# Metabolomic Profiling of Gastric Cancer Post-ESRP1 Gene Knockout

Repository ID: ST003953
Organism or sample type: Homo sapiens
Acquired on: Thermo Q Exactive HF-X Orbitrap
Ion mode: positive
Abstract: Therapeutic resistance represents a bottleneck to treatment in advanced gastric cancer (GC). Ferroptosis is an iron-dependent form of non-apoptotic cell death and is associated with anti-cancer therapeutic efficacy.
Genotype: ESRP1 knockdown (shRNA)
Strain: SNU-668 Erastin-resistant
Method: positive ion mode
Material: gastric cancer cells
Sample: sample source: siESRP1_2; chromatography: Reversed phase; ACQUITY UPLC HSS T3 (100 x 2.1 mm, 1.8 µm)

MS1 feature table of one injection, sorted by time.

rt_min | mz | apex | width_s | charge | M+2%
0.52 | 162.0759 | 1.3e6 | 4 | - | -
0.52 | 408.0281 | 1.2e6 | 4 | - | -
0.52 | 386.0245 | 1.1e6 | 2 | - | -
0.52 | 304.1607 | 1.1e6 | 4 | - | -
0.52 | 402.0204 | 1.1e6 | 2 | - | -
0.52 | 408.0071 | 1.0e6 | 2 | - | -
0.52 | 263.0871 | 9.7e5 | 2 | - | -
0.53 | 160.1331 | 9.2e6 | 3 | 1 | -
0.53 | 85.0289 | 3.6e6 | 2 | - | -
0.53 | 230.1860 | 3.0e6 | 2 | - | -
0.53 | 374.0361 | 1.9e6 | 6 | - | -
0.53 | 136.0752 | 1.8e6 | 2 | - | -
0.53 | 282.1191 | 1.8e6 | 2 | - | -
0.53 | 248.1489 | 1.3e6 | 2 | - | -
0.53 | 217.0680 | 1.2e6 | 3 | - | -
0.53 | 217.1182 | 9.2e5 | 2 | - | -
0.53 | 392.0331 | 8.0e5 | 4 | - | -
0.53 | 90.9771 | 8.6e6 | 2 | - | -
0.53 | 122.9246 | 2.7e6 | 4 | - | -
0.53 | 194.1175 | 1.8e6 | 3 | - | -
0.53 | 390.0098 | 1.7e6 | 6 | - | -
0.53 | 358.8207 | 1.2e6 | 8 | - | -
0.53 | 216.9224 | 9.9e5 | 3 | - | -
0.53 | 322.0543 | 9.9e5 | 5 | - | -
0.53 | 219.1337 | 9.2e5 | 7 | - | -
0.54 | 140.0681 | 5.0e6 | 6 | - | -
0.54 | 156.0421 | 3.1e6 | 4 | - | -
0.54 | 162.0500 | 2.6e6 | 3 | - | -
0.54 | 181.0095 | 2.1e6 | 6 | - | -
0.54 | 178.0239 | 1.8e6 | 5 | - | -
0.54 | 196.9834 | 1.7e6 | 4 | - | -
0.54 | 374.7947 | 1.0e6 | 8 | - | -
0.54 | 224.0331 | 7.6e5 | 9 | - | -
0.54 | 289.0402 | 7.5e5 | 2 | - | -
0.55 | 294.8541 | 2.2e6 | 4 | - | -
0.55 | 194.0220 | 1.5e6 | 6 | - | -
0.55 | 201.9640 | 1.3e6 | 10 | - | -
0.55 | 336.8386 | 1.3e6 | 4 | - | -
0.55 | 313.0513 | 1.2e6 | 4 | - | -
0.55 | 276.8359 | 1.2e6 | 9 | - | -
0.55 | 297.9669 | 1.0e6 | 3 | - | -
0.55 | 175.9984 | 9.7e5 | 6 | - | -
0.55 | 124.9376 | 9.5e5 | 5 | - | -
0.55 | 207.9720 | 8.3e5 | 5 | - | -
0.55 | 320.8648 | 8.2e5 | 3 | - | -
0.55 | 292.8099 | 8.0e5 | 3 | - | -
0.55 | 148.0037 | 7.7e5 | 8 | - | -
0.56 | 76.0398 | 4.5e6 | 5 | - | -
0.56 | 160.9200 | 1.3e6 | 9 | - | -
0.56 | 242.0186 | 9.7e5 | 4 | - | -
0.56 | 312.9568 | 9.4e5 | 4 | - | -
0.56 | 209.9960 | 9.0e5 | 6 | - | -
0.56 | 296.9828 | 8.9e5 | 8 | - | -
0.56 | 179.9821 | 8.2e5 | 10 | - | -
0.56 | 203.1559 | 7.6e5 | 6 | - | -
0.57 | 262.9064 | 4.4e6 | 5 | - | -
0.57 | 150.9766 | 4.0e6 | 8 | - | -
0.57 | 164.0082 | 2.2e6 | 10 | - | -
0.57 | 220.0367 | 2.2e6 | 5 | - | -
0.57 | 124.9999 | 2.2e6 | 3 | - | -
0.57 | 88.0397 | 2.2e6 | 6 | - | -
0.57 | 152.0317 | 2.1e6 | 5 | - | -
0.57 | 226.0447 | 2.0e6 | 4 | - | -
0.57 | 445.9716 | 1.6e6 | 4 | - | -
0.57 | 310.1755 | 1.3e6 | 5 | - | -
0.57 | 461.9456 | 1.2e6 | 4 | - | -
0.57 | 311.9825 | 1.1e6 | 4 | - | -
0.57 | 76.0221 | 1.1e6 | 4 | - | -
0.57 | 219.0471 | 8.7e5 | 3 | - | -
0.57 | 235.9928 | 7.9e5 | 4 | - | -
0.57 | 160.0795 | 7.8e5 | 2 | - | -
0.57 | 352.8123 | 7.5e5 | 9 | - | -
0.57 | 122.0271 | 1.3e7 | 4 | 1 | 5
0.57 | 134.0447 | 1.0e7 | 5 | - | -
0.57 | 135.0028 | 9.8e6 | 8 | - | -
0.57 | 86.0968 | 8.5e6 | 2 | - | -
0.57 | 204.0629 | 5.2e6 | 5 | - | -
0.57 | 278.8802 | 4.9e6 | 5 | - | -
0.57 | 241.1542 | 2.4e6 | 5 | - | -
0.57 | 142.0263 | 1.8e6 | 6 | - | -
0.57 | 398.8389 | 1.7e6 | 4 | - | -
0.57 | 313.0288 | 1.6e6 | 6 | - | -
0.57 | 382.8648 | 1.4e6 | 4 | - | -
0.57 | 178.9925 | 1.1e6 | 4 | - | -
0.57 | 387.0165 | 1.0e6 | 4 | - | -
0.57 | 400.0500 | 1.0e6 | 2 | - | -
0.57 | 389.1203 | 8.6e5 | 2 | - | -
0.58 | 136.0756 | 1.4e7 | 5 | 1 | -
0.58 | 165.0545 | 1.1e7 | 5 | - | -
0.58 | 330.0723 | 9.1e6 | 6 | 1 | -
0.58 | 218.1384 | 5.9e6 | 5 | 1 | -
0.58 | 74.0605 | 4.2e6 | 10 | - | -
0.58 | 346.0469 | 4.1e6 | 3 | - | -
0.58 | 134.0269 | 4.1e6 | 5 | - | -
0.58 | 352.0541 | 3.6e6 | 5 | - | -
0.58 | 119.0492 | 2.9e6 | 5 | - | -
0.58 | 344.0580 | 2.5e6 | 5 | - | -
0.58 | 368.0284 | 2.0e6 | 6 | - | -
0.58 | 304.0314 | 1.9e6 | 4 | - | -
0.58 | 213.1231 | 1.5e6 | 6 | - | -
0.58 | 318.1187 | 1.5e6 | 4 | - | -
0.58 | 427.1074 | 1.4e6 | 3 | - | -
0.58 | 360.0320 | 1.4e6 | 5 | - | -
0.58 | 178.0530 | 1.4e6 | 4 | - | -
0.58 | 88.0220 | 1.4e6 | 7 | - | -
0.58 | 110.0351 | 1.3e6 | 3 | - | -
0.58 | 87.0557 | 1.2e6 | 6 | - | -
0.58 | 329.0033 | 1.1e6 | 11 | - | -
0.58 | 414.8126 | 9.9e5 | 3 | - | -
0.58 | 74.0242 | 9.2e5 | 4 | - | -
0.58 | 160.0247 | 7.7e5 | 5 | - | -
0.58 | 216.0627 | 7.6e5 | 4 | - | -
0.58 | 366.0399 | 7.5e5 | 4 | - | -
0.59 | 123.0441 | 7.9e6 | 4 | 1 | -
0.59 | 198.0371 | 4.7e6 | 5 | - | -
0.59 | 269.0874 | 4.2e6 | 3 | - | -
0.59 | 189.1231 | 1.6e6 | 6 | - | -
0.59 | 271.0740 | 1.3e6 | 3 | - | -
0.59 | 214.0109 | 1.2e6 | 5 | - | -
0.59 | 119.0834 | 1.1e6 | 5 | - | -
0.59 | 443.0811 | 9.9e5 | 3 | - | -
0.59 | 173.0783 | 9.6e5 | 4 | - | -
0.59 | 489.1132 | 8.3e5 | 5 | - | -
0.60 | 82.0656 | 7.4e6 | 7 | - | -
0.60 | 104.0531 | 6.4e6 | 9 | - | -
0.60 | 295.0656 | 3.9e6 | 4 | - | -
0.60 | 311.0396 | 2.7e6 | 3 | - | -
0.60 | 147.0439 | 2.7e6 | 5 | - | -
0.60 | 254.1242 | 2.1e6 | 3 | - | -
0.60 | 75.0809 | 1.5e6 | 6 | - | -
0.60 | 252.1087 | 1.5e6 | 5 | - | -
0.60 | 83.0608 | 1.4e6 | 4 | - | -
0.60 | 299.0132 | 1.2e6 | 3 | - | -
0.60 | 220.0189 | 1.1e6 | 5 | - | -
0.60 | 151.0577 | 1.0e6 | 8 | - | -
0.60 | 85.0845 | 7.3e6 | 4 | - | -
0.60 | 102.0916 | 5.4e6 | 13 | 1 | -
0.60 | 154.0472 | 1.3e6 | 7 | - | -
0.60 | 286.0960 | 1.2e6 | 3 | - | -
0.60 | 166.0578 | 1.1e6 | 4 | - | -
0.61 | 105.0024 | 9.4e5 | 2 | - | -
0.62 | 114.0735 | 6.2e6 | 10 | - | -
0.62 | 121.0649 | 4.2e6 | 4 | - | -
0.62 | 142.0348 | 1.8e6 | 5 | - | -
0.63 | 88.0761 | 5.8e6 | 6 | - | -
0.63 | 105.0733 | 3.0e6 | 8 | - | -
0.63 | 145.0344 | 8.5e5 | 8 | - | -
0.64 | 129.1386 | 1.6e6 | 4 | - | -
0.64 | 203.2228 | 7.0e6 | 4 | 1 | -
0.64 | 112.1122 | 1.1e6 | 4 | - | -
0.64 | 99.0807 | 1.1e6 | 6 | - | -
0.64 | 161.0657 | 9.9e5 | 7 | - | -
0.65 | 119.0191 | 1.9e6 | 7 | - | -
0.65 | 652.0513 | 1.0e6 | 11 | - | -
0.65 | 630.0690 | 9.9e5 | 8 | - | -
0.66 | 189.0969 | 2.0e6 | 8 | - | -
0.66 | 166.9954 | 8.8e5 | 12 | - | -
0.66 | 192.0322 | 8.3e5 | 5 | - | -
0.66 | 450.0176 | 8.2e5 | 10 | - | -
0.67 | 105.0035 | 4.0e6 | 3 | - | -
0.67 | 86.9931 | 2.4e6 | 14 | - | -
0.67 | 157.0106 | 1.6e6 | 3 | - | -
0.67 | 362.9981 | 1.1e6 | 5 | - | -
0.67 | 118.1096 | 1.0e6 | 3 | - | -
0.67 | 113.0211 | 9.5e5 | 10 | - | -
0.67 | 426.9903 | 9.4e5 | 11 | - | -
0.67 | 166.9505 | 7.9e5 | 10 | - | -
0.67 | 107.0010 | 7.6e5 | 8 | - | -
0.67 | 147.0501 | 3.7e6 | 8 | 1 | 13
0.67 | 174.9916 | 2.4e6 | 10 | - | -
0.67 | 179.0217 | 1.8e6 | 9 | - | -
0.67 | 137.0594 | 1.6e6 | 8 | - | -
0.67 | 113.0085 | 1.0e6 | 10 | - | -
0.68 | 177.0242 | 1.3e7 | 11 | - | -
0.68 | 103.1120 | 9.4e6 | 15 | 1 | -
0.68 | 91.0577 | 7.8e6 | 23 | 1 | -
0.68 | 347.0242 | 3.2e6 | 5 | - | -
0.68 | 325.0424 | 1.2e6 | 4 | - | -
0.68 | 101.0600 | 1.2e6 | 15 | - | -
0.68 | 97.0287 | 8.6e5 | 5 | - | -
0.69 | 131.0188 | 2.0e6 | 5 | - | -
0.69 | 193.0019 | 8.6e5 | 9 | - | -
0.70 | 132.0767 | 9.6e6 | 5 | - | -
0.70 | 219.0710 | 3.5e6 | 11 | 1 | -
0.70 | 156.9745 | 9.6e5 | 9 | - | -
0.70 | 301.0164 | 7.5e5 | 10 | - | -
0.71 | 254.1242 | 2.4e6 | 5 | - | -
0.71 | 105.0035 | 3.7e6 | 3 | - | -
0.71 | 145.0494 | 2.8e6 | 109 | - | -
0.71 | 221.0504 | 1.7e6 | 11 | - | -
0.71 | 603.0218 | 7.8e5 | 10 | - | -
0.72 | 82.0656 | 7.6e6 | 5 | - | -
0.72 | 119.0857 | 3.5e6 | 14 | - | -
0.72 | 228.9954 | 2.5e6 | 11 | - | -
0.72 | 79.0758 | 2.1e6 | 18 | - | -
0.72 | 283.2819 | 9.0e5 | 24 | - | -
0.72 | 271.0420 | 8.3e5 | 10 | - | -
0.73 | 249.0450 | 3.2e6 | 9 | - | -
0.73 | 131.0189 | 2.2e6 | 5 | - | -
0.73 | 210.9849 | 1.9e6 | 11 | - | -
0.73 | 269.1602 | 9.1e5 | 3 | - | -
0.74 | 121.0648 | 5.6e6 | 8 | - | -
0.74 | 73.0473 | 5.2e6 | 14 | - | -
0.74 | 112.0507 | 2.4e6 | 4 | - | -
0.74 | 136.0617 | 2.2e6 | 4 | - | -
0.74 | 324.0584 | 1.4e6 | 8 | - | -
0.74 | 85.1016 | 1.2e6 | 17 | - | -
0.74 | 304.1607 | 9.9e5 | 2 | - | -
0.74 | 154.0347 | 7.7e5 | 6 | - | -
0.75 | 348.0695 | 1.4e7 | 3 | 1 | -
0.75 | 137.0592 | 1.9e6 | 8 | - | -
0.75 | 178.0530 | 1.5e6 | 5 | - | -
0.75 | 370.0512 | 1.5e6 | 3 | - | -
0.75 | 219.1335 | 1.2e6 | 4 | - | -
0.75 | 137.0386 | 1.1e6 | 14 | - | -
0.75 | 205.0284 | 9.0e5 | 7 | - | -
0.75 | 364.0643 | 1.3e7 | 4 | 1 | -
0.75 | 82.0655 | 9.2e6 | 2 | - | -
0.75 | 136.0756 | 6.2e6 | 7 | - | -
0.75 | 386.0462 | 3.7e6 | 5 | - | -
0.75 | 176.0551 | 2.7e6 | 4 | - | -
0.75 | 85.0288 | 2.4e6 | 4 | - | -
0.75 | 402.0204 | 1.6e6 | 4 | - | -
0.75 | 203.0398 | 1.2e6 | 9 | - | -
0.75 | 113.0598 | 8.9e5 | 18 | - | -
0.75 | 230.1132 | 7.6e5 | 5 | - | -
0.76 | 198.0370 | 5.7e6 | 4 | - | -
0.76 | 200.0401 | 3.6e6 | 13 | - | -
0.76 | 87.0267 | 1.7e6 | 5 | - | -
0.76 | 151.0577 | 1.6e6 | 6 | - | -
0.76 | 214.0108 | 1.4e6 | 4 | - | -
0.76 | 233.9817 | 8.3e5 | 8 | - | -
0.77 | 104.0531 | 1.1e7 | 5 | 1 | -
0.77 | 152.0539 | 9.3e6 | 7 | 1 | -
0.77 | 148.0425 | 4.7e6 | 6 | - | -
0.77 | 172.0400 | 3.3e6 | 10 | - | -
0.77 | 124.0393 | 8.4e5 | 9 | - | -
0.78 | 346.0464 | 4.6e6 | 5 | 1 | 15
0.78 | 286.0961 | 2.7e6 | 6 | - | -
0.78 | 428.0360 | 1.7e6 | 14 | - | -
0.78 | 179.0482 | 1.4e6 | 5 | - | -
0.78 | 150.0513 | 1.3e6 | 3 | - | -
0.78 | 330.0721 | 1.0e7 | 5 | 1 | -
0.78 | 233.0585 | 8.9e5 | 6 | - | -
0.78 | 107.0398 | 8.4e5 | 2 | - | -
0.78 | 374.0359 | 8.3e5 | 4 | - | -
0.79 | 132.0768 | 4.4e6 | 2 | - | -
0.79 | 352.0538 | 1.7e6 | 5 | - | -
0.79 | 368.0280 | 1.3e6 | 5 | - | -
0.81 | 124.0586 | 9.4e6 | 9 | - | -
0.81 | 154.0471 | 1.2e6 | 8 | - | -
0.82 | 132.0958 | 9.6e5 | 8 | - | -
0.82 | 132.1066 | 1.1e6 | 7 | - | -
0.83 | 114.0735 | 7.8e6 | 9 | - | -
0.83 | 128.0192 | 6.7e6 | 16 | - | -
0.84 | 542.0670 | 1.0e6 | 7 | - | -
0.85 | 664.1154 | 7.5e6 | 6 | 1 | 10
0.85 | 332.5610 | 5.9e6 | 5 | 2 | -
0.85 | 259.0932 | 1.9e6 | 8 | - | -
0.85 | 686.0968 | 1.4e6 | 6 | 1 | -
0.85 | 124.0523 | 1.3e6 | 8 | - | -
0.85 | 96.0447 | 1.1e6 | 9 | - | -
0.86 | 116.0707 | 1.3e7 | 4 | - | -
0.86 | 82.0656 | 1.1e7 | 7 | - | -
0.86 | 121.0648 | 5.1e6 | 7 | - | -
0.86 | 175.1075 | 4.4e6 | 7 | 1 | -
0.86 | 223.0310 | 8.3e5 | 8 | - | -
0.87 | 103.1120 | 6.2e6 | 5 | - | -
0.88 | 88.0761 | 6.2e6 | 17 | - | -
0.88 | 132.0768 | 5.6e6 | 11 | - | -
0.88 | 119.0856 | 3.2e6 | 7 | - | -
0.88 | 119.0352 | 2.2e6 | 8 | - | -
0.88 | 88.1124 | 1.1e6 | 8 | - | -
0.88 | 83.0379 | 1.1e6 | 9 | - | -
0.89 | 116.0707 | 1.4e7 | 11 | - | -
0.89 | 295.0656 | 1.4e7 | 8 | 1 | -
0.89 | 138.0427 | 7.5e6 | 8 | - | -
0.89 | 273.0836 | 5.6e6 | 5 | 1 | -
0.89 | 311.0393 | 4.7e6 | 11 | - | -
0.89 | 256.9909 | 9.2e5 | 20 | - | -
0.89 | 102.0916 | 5.9e6 | 12 | - | -
0.89 | 318.1189 | 3.1e6 | 7 | 1 | -
0.89 | 181.0094 | 2.2e6 | 8 | - | -
0.89 | 282.1190 | 2.0e6 | 4 | - | -
0.89 | 110.0351 | 1.8e6 | 14 | - | -
0.89 | 205.0203 | 1.8e6 | 8 | - | -
0.89 | 196.9834 | 1.5e6 | 7 | - | -
0.89 | 83.5363 | 1.2e6 | 17 | - | -
0.89 | 246.1443 | 1.1e6 | 7 | - | -
0.89 | 160.0247 | 8.4e5 | 9 | - | -
0.90 | 268.1398 | 4.4e6 | 14 | - | -
0.90 | 182.1035 | 1.2e6 | 10 | - | -
0.91 | 87.1002 | 5.2e6 | 7 | - | -
0.92 | 91.0546 | 4.9e6 | 14 | - | -
0.92 | 248.1488 | 1.0e6 | 4 | - | -
0.93 | 95.0494 | 2.9e6 | 14 | - | -
0.94 | 82.0656 | 1.2e7 | 18 | - | -
0.94 | 128.0192 | 6.6e6 | 14 | - | -
0.94 | 82.5375 | 6.5e6 | 10 | - | -
0.94 | 94.0454 | 2.2e6 | 23 | - | -
0.94 | 83.0608 | 1.9e6 | 27 | - | -
0.94 | 132.1104 | 9.4e5 | 2 | - | -
0.95 | 121.0648 | 5.5e6 | 5 | - | -
0.95 | 123.0404 | 8.7e5 | 16 | - | -
0.95 | 196.8776 | 7.6e5 | 8 | - | -
0.96 | 73.5323 | 1.6e6 | 14 | - | -
0.96 | 219.1335 | 1.4e6 | 8 | - | -
0.96 | 180.9036 | 1.0e6 | 8 | - | -
0.96 | 154.0438 | 1.5e6 | 8 | - | -
0.96 | 132.0897 | 9.9e5 | 19 | - | -
0.97 | 132.0734 | 2.6e6 | 7 | - | -
0.97 | 280.0913 | 1.3e6 | 13 | - | -
0.97 | 90.9770 | 7.8e5 | 8 | - | -
0.99 | 132.0958 | 4.0e6 | 9 | - | -
0.99 | 132.1292 | 3.3e6 | 3 | - | -
0.99 | 242.0184 | 9.0e5 | 11 | - | -
0.99 | 84.0953 | 1.1e6 | 5 | - | -
0.99 | 175.0224 | 9.3e5 | 7 | - | -
1.00 | 95.0494 | 4.7e6 | 4 | - | -
1.00 | 82.0142 | 1.2e6 | 15 | - | -
1.01 | 213.1229 | 2.4e6 | 14 | 2 | -
1.01 | 137.0788 | 2.3e6 | 4 | - | -
1.01 | 241.1541 | 1.3e6 | 12 | - | -
1.03 | 267.0581 | 7.2e6 | 9 | 1 | -
1.03 | 90.0553 | 5.3e6 | 40 | - | -
1.03 | 313.0509 | 1.6e6 | 11 | 1 | -
1.03 | 283.0320 | 1.4e6 | 6 | - | -
1.03 | 113.0347 | 1.1e7 | 10 | - | -
1.03 | 258.1095 | 4.7e6 | 12 | - | -
1.03 | 245.0763 | 2.7e6 | 7 | - | -
1.03 | 230.1858 | 1.0e6 | 7 | - | -
1.03 | 387.0165 | 8.6e5 | 8 | - | -
1.04 | 269.1601 | 1.1e6 | 8 | - | -
1.04 | 84.0672 | 9.2e5 | 6 | - | -
1.04 | 84.0781 | 8.4e5 | 7 | - | -
1.05 | 119.0492 | 8.6e6 | 7 | - | -
1.05 | 118.0863 | 7.9e6 | 3 | - | -
1.05 | 95.0494 | 5.8e6 | 3 | 1 | -
1.05 | 86.0823 | 1.8e6 | 5 | - | -
1.06 | 102.0916 | 7.3e6 | 23 | - | -
1.06 | 87.1003 | 1.2e7 | 3 | - | -
1.06 | 147.0438 | 8.4e6 | 8 | 1 | -
1.06 | 344.0579 | 6.2e6 | 8 | 1 | -
1.06 | 322.0760 | 4.6e6 | 5 | - | -
1.06 | 220.0366 | 3.7e6 | 8 | - | -
1.06 | 360.0318 | 2.3e6 | 10 | - | -
1.06 | 453.1702 | 1.1e6 | 5 | - | -
1.06 | 207.9852 | 9.8e5 | 33 | - | -
1.07 | 91.0546 | 1.0e7 | 10 | 1 | -
1.07 | 204.0628 | 8.4e6 | 10 | 1 | -
1.07 | 95.0494 | 6.9e6 | 2 | 1 | -
1.07 | 133.0991 | 3.6e6 | 15 | - | -
1.07 | 137.0595 | 2.7e6 | 26 | - | -
1.07 | 226.0446 | 1.7e6 | 11 | - | -
1.07 | 107.0493 | 1.4e6 | 12 | - | -
1.07 | 103.0544 | 1.3e6 | 9 | - | -
1.07 | 118.0652 | 1.1e6 | 7 | - | -
1.07 | 122.0681 | 8.8e5 | 7 | - | -
1.07 | 115.0754 | 8.3e5 | 14 | - | -
1.08 | 116.0707 | 1.3e7 | 8 | - | -
1.08 | 250.0556 | 1.2e6 | 3 | - | -
1.08 | 327.0790 | 1.1e6 | 5 | - | -
1.08 | 305.0972 | 1.1e6 | 3 | - | -
1.10 | 104.1072 | 5.3e6 | 2 | - | -
1.11 | 154.0472 | 2.7e6 | 13 | - | -
1.11 | 233.1490 | 1.3e6 | 6 | - | -
1.13 | 132.0962 | 5.9e6 | 10 | - | -
1.17 | 104.1072 | 5.7e6 | 5 | - | -
1.17 | 112.8959 | 9.7e5 | 7 | - | -
1.18 | 128.0192 | 7.8e6 | 5 | - | -
1.18 | 233.1127 | 1.4e6 | 10 | - | -
1.18 | 200.0763 | 1.3e6 | 9 | - | -
1.19 | 154.0836 | 6.9e6 | 9 | 1 | -
1.19 | 176.0655 | 3.0e6 | 7 | - | -
1.19 | 192.0394 | 1.4e6 | 6 | - | -
1.19 | 135.0028 | 1.0e6 | 11 | - | -
1.20 | 86.0943 | 1.8e6 | 4 | - | -
1.20 | 218.0869 | 8.1e5 | 9 | - | -
1.20 | 133.1076 | 1.6e6 | 3 | - | -
1.20 | 170.0575 | 1.0e6 | 9 | - | -
1.21 | 132.0890 | 1.4e6 | 5 | - | -
1.21 | 112.8959 | 1.2e6 | 7 | - | -
1.25 | 102.1280 | 2.6e6 | 20 | 1 | -
1.26 | 88.0761 | 6.0e6 | 20 | - | -
1.27 | 194.1173 | 1.7e6 | 7 | - | -
1.28 | 82.0656 | 9.6e6 | 8 | - | -
1.28 | 193.0678 | 7.7e5 | 5 | - | -
1.29 | 118.0864 | 8.9e6 | 28 | - | -
1.31 | 104.1072 | 8.2e6 | 25 | - | -
1.31 | 119.0856 | 3.4e6 | 22 | - | -
1.31 | 128.0195 | 7.9e6 | 2 | - | -
1.31 | 88.0761 | 6.3e6 | 5 | - | -
1.32 | 73.0473 | 4.5e6 | 32 | - | -
1.34 | 152.0565 | 1.4e7 | 3 | - | -
1.34 | 348.0695 | 1.3e7 | 2 | 1 | -
1.34 | 162.0581 | 1.1e7 | 2 | 1 | -
1.34 | 537.1677 | 6.7e6 | 2 | 1 | -
1.34 | 203.1387 | 5.6e6 | 2 | - | -
1.34 | 138.0427 | 5.1e6 | 3 | - | -
1.34 | 268.1034 | 3.3e6 | 3 | - | -
